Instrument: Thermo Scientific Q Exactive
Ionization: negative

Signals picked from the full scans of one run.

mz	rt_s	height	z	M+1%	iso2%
106.041	294	3.8e5	-	-	-
330.919	301	3.1e5	-	-	-
106.041	305	3.8e5	-	-	-
127.017	308	2.0e5	-	-	-
198.954	316	3.8e5	-	-	-
106.041	322	2.4e5	-	-	-
886.554	339	2.3e5	-	-	-
885.551	340	4.0e5	-	-	-
514.285	341	3.3e5	-	-	-
127.017	350	2.5e5	-	-	-
106.041	352	2.3e5	-	-	-
597.495	352	1.8e5	-	-	-
554.657	355	1.9e5	-	-	-
127.017	359	2.7e5	-	-	-
127.017	364	2.6e5	-	-	-
785.004	365	3.8e5	-	-	-
766.005	368	2.2e5	-	-	-
444.656	370	4.2e5	-	-	-
275.481	371	3.6e5	-	-	-
446.653	372	3.4e5	-	-	-
519.987	373	2.6e5	-	-	-
488.493	374	6.0e5	-	-	-
443.991	374	2.8e5	-	-	-
127.017	374	2.8e5	-	-	-
783.007	374	3.2e5	-	-	-
492.487	375	3.1e5	-	-	-
426.989	376	4.5e5	-	-	-
640.333	376	2.0e5	-	-	-
596.496	379	2.1e5	-	-	-
587.995	379	1.9e5	-	-	-
382.487	379	8.2e5	-	-	-
515.327	379	3.0e5	-	-	-
839.005	379	2.9e5	-	-	-
543.493	379	2.4e5	-	-	-
782.341	380	2.5e5	-	-	-
659.998	380	2.4e5	-	-	-
803.337	380	2.1e5	-	-	-
836.010	381	5.0e5	-	-	-
413.981	381	2.0e5	-	-	-
588.661	381	1.8e5	-	-	-
352.989	381	3.8e5	-	-	-
766.671	381	2.4e5	-	-	-
487.494	381	3.0e5	-	-	-
443.325	381	2.4e5	-	-	-
606.329	381	2.0e5	-	-	-
357.982	382	9.9e5	-	-	-
517.324	382	3.9e5	-	-	-
412.982	382	1.8e5	-	-	-
568.996	382	1.9e5	-	-	-
838.673	383	3.8e5	-	-	-
785.670	383	2.2e5	-	-	-
677.000	383	1.8e5	-	-	-
436.488	383	6.6e5	-	-	-
434.491	383	4.1e5	-	-	-
516.992	383	3.8e5	-	-	-
696.665	383	3.6e5	-	-	-
319.241	383	3.2e5	-	-	-
783.673	383	3.1e5	-	-	-
623.997	383	2.5e5	-	-	-
463.655	385	2.6e5	-	-	-
550.663	385	2.3e5	-	-	-
127.017	385	2.7e5	-	-	-
837.507	385	1.8e5	-	-	-
110.917	386	4.5e5	-	-	-
542.495	386	2.2e5	-	-	-
438.485	387	3.6e5	-	-	-
300.985	387	2.6e5	-	-	-
800.674	387	2.3e5	-	-	-
518.989	387	2.2e5	-	-	-
479.326	387	1.8e5	-	-	-
946.010	387	1.8e5	-	-	-
358.981	387	7.1e5	-	-	-
302.982	387	4.6e5	-	-	-
569.995	388	1.9e5	-	-	-
407.990	388	9.1e5	-	-	-
463.988	388	8.7e5	-	-	-
383.485	388	8.4e5	-	-	-
353.988	388	6.5e5	-	-	-
837.341	388	3.8e5	-	-	-
127.017	388	2.8e5	-	-	-
641.665	388	2.6e5	-	-	-
514.662	388	2.3e5	-	-	-
458.996	388	2.1e5	-	-	-
464.987	389	1.1e6	-	-	-
408.988	389	7.4e5	-	-	-
694.668	389	5.4e5	-	-	-
491.489	389	5.1e5	-	-	-
695.334	389	4.9e5	-	-	-
802.672	389	2.6e5	-	-	-
802.006	389	2.4e5	-	-	-
304.979	389	2.3e5	-	-	-
570.993	389	2.0e5	-	-	-
127.944	389	7.3e5	-	-	-
489.491	389	6.7e5	-	-	-
305.977	389	6.6e5	-	-	-
517.990	389	6.4e5	-	-	-
466.984	389	3.6e5	-	-	-
426.323	389	3.3e5	-	-	-
659.332	389	2.6e5	-	-	-
604.997	389	2.1e5	-	-	-
944.013	389	2.0e5	-	-	-
642.996	389	1.8e5	-	-	-
409.987	389	1.3e6	1	44	-
299.986	389	8.9e5	-	-	-
490.490	389	6.4e5	-	-	-
437.487	389	5.3e5	-	-	-
98.949	389	3.8e5	-	-	-
385.482	389	3.4e5	-	-	-
513.996	389	3.1e5	-	-	-
406.991	389	2.3e5	-	-	-
405.993	389	2.1e5	-	-	-
498.991	390	9.2e5	1	10	-
460.993	390	9.0e5	-	-	-
465.985	390	3.8e5	-	-	-
693.336	390	3.6e5	-	-	-
480.657	390	3.2e5	-	-	-
839.339	390	3.1e5	-	-	-
331.480	390	9.4e5	-	-	-
694.002	390	4.5e5	1	24	-
428.320	390	4.3e5	-	-	-
640.999	390	2.7e5	-	-	-
274.483	390	2.3e5	-	-	-
380.489	390	3.1e5	-	-	-
496.994	391	4.0e5	-	-	-
658.667	391	2.6e5	-	-	-
501.654	391	2.2e5	-	-	-
326.488	391	2.2e5	-	-	-
250.977	391	1.2e6	-	-	-
411.984	391	7.0e5	-	-	-
551.994	391	3.9e5	-	-	-
840.004	391	3.2e5	-	-	-
464.321	391	2.3e5	-	-	-
447.319	391	2.2e5	-	-	-
767.336	391	2.1e5	-	-	-
445.322	391	4.7e5	-	-	-
427.654	391	4.6e5	-	-	-
692.671	391	2.5e5	-	-	-
462.324	391	2.1e5	-	-	-
605.663	392	2.0e5	-	-	-
835.344	392	2.2e5	-	-	-
439.484	392	2.2e5	-	-	-
381.488	392	6.6e5	-	-	-
252.974	392	3.9e5	-	-	-
500.988	392	3.7e5	-	-	-
410.652	392	2.5e5	-	-	-
730.003	392	2.2e5	-	-	-
587.330	392	1.8e5	-	-	-
515.993	393	8.0e5	-	-	-
498.325	393	7.9e5	-	-	-
481.324	393	3.5e5	-	-	-
514.994	393	3.0e5	-	-	-
801.340	393	2.6e5	-	-	-
553.992	393	2.5e5	-	-	-
482.655	393	2.5e5	-	-	-
333.478	393	1.9e5	-	-	-
497.660	393	6.0e5	-	-	-
384.484	393	5.7e5	-	-	-
445.988	393	4.4e5	-	-	-
695.999	393	4.3e5	-	-	-
552.660	393	3.7e5	-	-	-
551.328	393	3.2e5	-	-	-
553.325	393	3.1e5	-	-	-
837.008	393	2.9e5	-	-	-
518.656	393	2.2e5	-	-	-
461.991	394	7.5e5	-	-	-
499.657	394	7.4e5	-	-	-
428.986	394	3.2e5	-	-	-
483.320	394	1.8e5	-	-	-
330.482	394	1.6e6	-	-	-
332.479	394	4.5e5	-	-	-
697.331	394	2.8e5	-	-	-
327.486	395	8.8e5	-	-	-
500.322	395	5.8e5	-	-	-
516.658	395	4.0e5	-	-	-
660.664	395	2.0e5	-	-	-
106.923	395	1.2e6	-	-	-
642.330	395	2.3e5	-	-	-
838.506	395	1.9e5	-	-	-
459.994	396	1.8e5	-	-	-
291.210	396	2.3e5	-	-	-
496.328	397	2.3e5	-	-	-
836.676	397	3.9e5	-	-	-
409.321	397	2.6e5	-	-	-
128.035	397	1.3e6	1	9	-
246.983	397	1.1e6	-	-	-
838.007	397	6.4e5	-	-	-
435.490	397	6.0e5	-	-	-
697.996	397	1.8e5	-	-	-
359.979	398	2.2e5	-	-	-
425.657	398	2.0e5	-	-	-
108.920	399	1.2e6	-	-	-
732.000	399	2.2e5	-	-	-
91.967	400	7.5e5	-	-	-
199.970	400	8.6e5	-	-	-
481.989	400	2.9e5	-	-	-
127.017	400	3.2e5	-	-	-
479.992	400	3.1e5	-	-	-
146.967	401	3.8e5	-	-	-
429.651	401	2.1e5	-	-	-
408.655	402	2.0e5	-	-	-
544.492	402	2.2e5	-	-	-
277.479	403	2.4e5	-	-	-
276.480	405	3.3e5	-	-	-
784.338	405	3.0e5	-	-	-
127.017	410	2.5e5	-	-	-
885.551	411	2.1e5	1	59	-
241.031	411	2.9e5	-	-	-
782.499	411	2.1e5	-	-	-
931.519	411	2.0e5	1	64	-
834.530	412	4.5e5	-	-	-
695.467	412	3.1e5	-	-	-
933.535	412	2.5e5	-	-	-
504.311	412	2.5e5	-	-	-
807.502	412	2.3e5	-	-	-
935.549	412	2.0e5	-	-	-
626.348	412	4.9e5	1	34	-
305.161	412	2.8e5	-	-	-
602.346	412	1.5e6	1	35	-
514.285	412	8.8e5	1	34	24
476.279	412	7.8e5	1	27	-
478.295	412	6.8e5	1	33	-
496.269	412	5.6e5	-	-	-
544.318	412	5.5e5	1	31	35
528.309	412	4.1e5	-	-	-
466.294	412	3.0e5	-	-	-
719.466	412	2.9e5	1	49	-
410.201	412	2.5e5	-	-	-
568.267	412	2.3e5	-	-	-
223.038	412	2.3e5	-	-	-
251.069	412	2.2e5	-	-	-
488.247	412	2.0e5	-	-	-
572.294	412	1.9e5	-	-	-
327.218	412	1.9e5	-	-	-
499.267	412	1.9e5	-	-	-
178.051	413	1.0e6	-	-	-
231.088	413	7.1e5	-	-	-
810.530	413	6.6e5	1	56	-
508.341	413	6.4e5	1	28	-
806.498	413	5.2e5	-	-	-
100.004	413	5.1e5	-	-	-
299.223	413	5.0e5	-	-	-
216.981	413	3.7e5	-	-	-
301.203	413	3.5e5	-	-	-
604.318	413	3.1e5	1	55	45
433.236	413	3.0e5	-	-	-
580.362	413	2.9e5	-	-	-
697.358	413	2.9e5	-	-	-
951.544	413	2.7e5	1	57	-
528.286	413	2.5e5	-	-	-
343.213	413	2.5e5	-	-	-
835.534	413	2.4e5	-	-	-
949.530	413	2.2e5	1	57	-
597.306	413	2.1e5	-	-	-
588.260	413	2.0e5	-	-	-
309.102	413	1.9e5	-	-	-
313.239	413	1.9e5	-	-	-
621.999	413	1.8e5	-	-	-
457.236	413	2.6e5	-	-	-
571.289	413	5.8e5	-	-	-
437.268	413	3.0e5	-	-	-
172.098	413	2.5e5	-	-	-
231.992	413	2.2e5	-	-	-
287.114	413	2.2e5	-	-	-
481.237	413	2.1e5	-	-	-
215.093	413	9.9e5	1	11	-
285.208	413	9.7e5	1	19	-
158.082	413	6.8e5	-	-	-
498.263	413	5.8e5	-	-	-
409.236	413	4.7e5	-	-	-
462.287	413	4.2e5	-	-	-
227.093	413	3.3e5	-	-	-
285.127	413	3.3e5	-	-	-
271.192	413	2.8e5	-	-	-
273.098	413	2.2e5	-	-	-
203.093	413	2.2e5	-	-	-
579.350	413	2.1e5	-	-	-
261.098	413	2.0e5	-	-	-
616.293	413	1.9e5	-	-	-
496.248	413	1.8e5	-	-	-
243.088	414	3.0e5	-	-	-
185.082	414	2.9e5	-	-	-
245.103	414	2.6e5	-	-	-
277.129	414	2.4e5	-	-	-
273.135	414	2.1e5	-	-	-
124.991	414	2.0e5	-	-	-
315.218	414	2.9e5	-	-	-
259.119	414	2.7e5	-	-	-
259.082	414	2.3e5	-	-	-
217.072	414	4.3e5	-	-	-
257.103	414	3.2e5	-	-	-
229.108	414	2.8e5	-	-	-
245.140	414	2.1e5	-	-	-
71.014	415	9.2e5	-	-	-
159.086	415	3.7e5	-	-	-
213.077	415	2.7e5	-	-	-
137.036	415	1.8e5	-	-	-
108.030	416	5.4e5	-	-	-
217.108	416	2.9e5	-	-	-
241.108	416	2.7e5	-	-	-
145.014	416	2.1e5	-	-	-
146.054	416	1.9e5	-	-	-
201.077	416	5.4e5	-	-	-
102.020	416	2.1e5	-	-	-
117.019	417	1.2e6	-	-	-
127.040	417	6.3e5	-	-	-
131.035	417	7.4e5	-	-	-
111.045	417	1.9e5	-	-	-
123.049	418	1.0e6	-	-	-
171.066	418	2.7e5	-	-	-
252.942	418	2.4e5	-	-	-
200.932	418	2.0e5	-	-	-
96.922	418	8.4e5	-	-	-
88.004	418	4.5e5	-	-	-
117.056	418	3.9e5	-	-	-
108.902	418	2.8e5	-	-	-
110.899	418	1.8e5	-	-	-
146.867	419	6.0e5	-	-	-
77.015	419	4.9e5	-	-	-
144.030	419	3.4e5	-	-	-
148.864	419	2.2e5	-	-	-
312.909	419	2.1e5	-	-	-
130.957	419	8.6e5	-	-	-
144.870	419	6.9e5	-	-	-
99.009	419	5.3e5	-	-	-
502.275	419	1.8e5	-	-	-
464.302	420	1.2e6	1	31	-
208.935	420	9.0e5	-	-	-
204.043	420	8.8e5	1	7	35
150.056	420	6.3e5	-	-	-
210.932	420	4.4e5	-	-	-
132.954	420	3.4e5	-	-	-
138.056	420	1.8e5	-	-	-
166.835	420	7.9e5	-	-	-
74.025	420	2.2e5	-	-	-
168.832	421	3.2e5	-	-	-
208.061	421	2.1e5	-	-	-
168.914	421	2.0e5	-	-	-
220.971	421	2.0e5	-	-	-
317.162	421	6.1e5	1	18	-
118.970	422	5.8e5	-	-	-
330.919	422	3.4e5	-	-	-
152.884	422	2.8e5	-	-	-
235.073	422	2.4e5	-	-	-
150.887	422	2.6e5	-	-	-
161.046	423	2.3e5	-	-	-
136.863	423	2.2e5	-	-	-
87.009	423	1.3e6	-	-	-
132.868	423	8.2e5	-	-	-
159.066	423	5.5e5	-	-	-
192.959	423	5.0e5	-	-	-
272.035	423	3.6e5	-	-	-
144.067	423	3.2e5	-	-	-
322.078	423	3.2e5	-	-	-
151.040	423	2.1e5	-	-	-
256.119	423	1.8e5	-	-	-
221.035	423	1.1e6	-	-	-
261.055	423	6.1e5	-	-	-
157.087	423	3.8e5	-	-	-
169.834	423	3.4e5	-	-	-
191.020	423	3.2e5	-	-	-
228.009	423	3.0e5	-	-	-
175.025	423	3.0e5	-	-	-
182.930	423	2.9e5	-	-	-
166.051	423	2.6e5	-	-	-
243.124	423	1.9e5	-	-	-
175.001	423	1.8e5	-	-	-
240.099	423	1.8e5	-	-	-
257.140	423	1.8e5	-	-	-
224.068	424	1.5e6	1	11	-
294.032	424	1.3e6	1	11	37
254.080	424	1.0e6	1	9	39
226.012	424	9.1e5	-	-	-
243.160	424	8.9e5	-	-	-
195.030	424	8.5e5	-	-	-
119.947	424	8.2e5	-	-	-
99.009	424	6.9e5	-	-	-
115.077	424	6.2e5	-	-	-
257.176	424	5.7e5	-	-	-
85.029	424	5.7e5	-	-	-
173.004	424	5.4e5	-	-	-
273.171	424	5.0e5	-	-	-
187.061	424	5.0e5	-	-	-
256.040	424	5.0e5	-	-	-
247.082	424	4.8e5	-	-	-
234.048	424	4.7e5	-	-	-
173.009	424	4.6e5	-	-	-
215.056	424	4.6e5	-	-	-
134.865	424	4.2e5	-	-	-
214.072	424	4.2e5	-	-	-
229.072	424	3.7e5	-	-	-
260.044	424	3.7e5	-	-	-
295.059	424	3.1e5	-	-	-
218.034	424	3.1e5	-	-	-
203.056	424	2.8e5	-	-	-
327.993	424	2.5e5	-	-	-
192.030	424	2.2e5	-	-	-
299.187	424	2.0e5	-	-	-
194.046	424	2.0e5	-	-	-
191.858	424	2.0e5	-	-	-
98.967	424	1.4e6	-	-	-
